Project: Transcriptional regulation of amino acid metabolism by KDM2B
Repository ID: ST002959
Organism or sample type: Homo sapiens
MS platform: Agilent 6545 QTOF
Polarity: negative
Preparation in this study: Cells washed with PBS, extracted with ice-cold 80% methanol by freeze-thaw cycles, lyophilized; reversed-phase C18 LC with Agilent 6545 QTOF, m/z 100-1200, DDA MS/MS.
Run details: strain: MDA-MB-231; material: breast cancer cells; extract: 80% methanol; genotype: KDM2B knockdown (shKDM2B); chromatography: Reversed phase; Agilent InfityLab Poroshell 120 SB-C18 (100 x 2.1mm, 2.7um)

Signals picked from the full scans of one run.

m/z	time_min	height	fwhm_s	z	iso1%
590.9275	19.18	3.8e4	41	-	-
190.0202	19.19	7.5e4	7	-	-
186.9331	19.24	3.6e4	52	-	-
247.0453	19.26	6.2e4	12	-	-
426.0222	19.27	1.2e5	36	-	-
403.5550	19.27	5.3e4	41	2	40
138.9836	19.32	5.4e4	63	-	-
101.0230	19.34	8.5e4	37	-	-
103.9187	19.38	4.1e4	6	-	-
102.9474	19.40	8.8e4	93	-	-
402.9943	19.41	5.0e4	50	-	-
188.9322	19.42	7.7e4	93	-	-
382.5505	19.42	6.0e4	41	2	30
189.9307	19.42	5.3e4	8	-	-
221.9460	19.43	1.3e5	54	-	-
178.9768	19.46	5.1e4	43	-	-
442.0177	19.48	4.8e4	63	-	-
234.0254	19.56	7.8e4	43	-	-
235.0218	19.56	6.5e4	41	-	-
209.0277	19.58	5.1e4	66	-	-
206.9719	19.61	4.6e4	19	-	-
190.0178	19.63	5.4e4	20	-	-
188.0215	19.66	4.2e4	44	-	-
521.9839	19.69	5.3e4	49	-	-
196.8839	19.70	4.4e4	3	-	-
103.9187	19.70	4.2e4	10	-	-
505.9877	19.76	2.4e5	51	-	-
567.9149	19.76	1.1e5	56	-	-
135.0093	19.78	4.5e4	61	-	-
164.0237	19.82	4.0e4	43	-	-
98.9543	19.84	1.3e5	61	-	-
165.0203	19.89	1.5e5	139	-	-
163.0408	19.93	1.1e5	92	-	-
197.9395	19.95	4.5e4	96	-	-
178.9995	20.11	4.5e4	5	-	-
170.9404	20.17	4.1e4	228	-	-
178.9768	20.19	4.3e4	5	-	-
189.9307	20.21	6.1e4	38	-	-
164.0235	20.23	3.8e4	7	-	-
604.9050	20.26	5.3e4	178	1	27
348.8586	20.30	3.9e4	98	1	15
511.7913	20.36	4.7e4	31	-	-
174.0080	20.43	6.0e4	52	-	-
174.0081	20.97	6.3e4	6	-	-
174.0444	21.00	7.1e4	32	-	-
116.9270	21.11	1.1e5	110	-	-
197.9393	21.22	3.8e4	15	-	-
174.0079	21.51	6.1e4	5	-	-
197.9394	21.70	3.7e4	3	-	-
103.0386	21.70	6.1e4	68	-	-
102.9474	21.80	6.6e4	14	-	-
163.0409	21.84	5.4e4	22	-	-
163.0046	21.89	5.1e4	6	-	-
163.0409	22.21	4.8e4	7	-	-
162.9850	22.43	5.5e4	4	-	-
116.9270	22.51	1.1e5	49	-	-
162.9850	22.77	5.6e4	11	-	-
162.9852	22.95	5.7e4	9	-	-
162.9851	23.17	5.7e4	17	-	-
117.0179	23.35	1.0e5	19	-	-
163.0045	23.44	4.8e4	4	-	-
116.9270	23.48	1.0e5	10	-	-
102.9474	23.51	7.3e4	26	-	-
162.9852	23.60	5.9e4	16	-	-
163.0047	23.65	4.6e4	3	-	-
117.0179	23.67	1.0e5	7	-	-
163.0047	23.80	4.8e4	4	-	-
103.0386	23.88	6.4e4	8	-	-
116.9270	23.99	9.9e4	29	-	-
162.9851	24.16	6.7e4	101	-	-
117.0179	24.20	1.0e5	7	-	-
102.9474	24.24	5.2e4	5	-	-
117.0179	24.34	9.6e4	4	-	-
116.9270	24.35	9.9e4	6	-	-
116.9270	24.51	9.5e4	15	-	-
103.0386	24.51	6.6e4	36	-	-
117.0179	24.66	9.8e4	23	-	-
102.9474	25.16	5.6e4	10	-	-
117.0179	25.18	1.0e5	19	-	-
103.0386	25.23	5.9e4	26	-	-
116.9270	25.38	9.6e4	9	-	-
102.9473	25.58	5.9e4	9	-	-
117.0179	25.73	1.0e5	26	-	-
116.9270	25.77	9.3e4	7	-	-
116.9270	25.94	9.8e4	3	-	-
117.0179	25.99	1.0e5	18	-	-
103.0386	26.18	6.1e4	55	-	-
163.0046	26.19	4.7e4	5	-	-
116.9270	26.32	9.8e4	4	-	-
117.0179	26.71	1.1e5	43	-	-
163.0046	26.74	4.8e4	4	-	-
162.9851	26.79	5.2e4	2	-	-
102.9474	26.88	5.5e4	7	-	-
163.0044	27.01	4.9e4	6	-	-
116.9270	27.04	9.5e4	5	-	-
103.0386	27.06	6.6e4	35	-	-
117.0179	27.09	1.0e5	9	-	-
162.9851	27.18	5.5e4	22	-	-
116.9270	27.26	1.0e5	16	-	-
116.9270	27.40	9.6e4	5	-	-
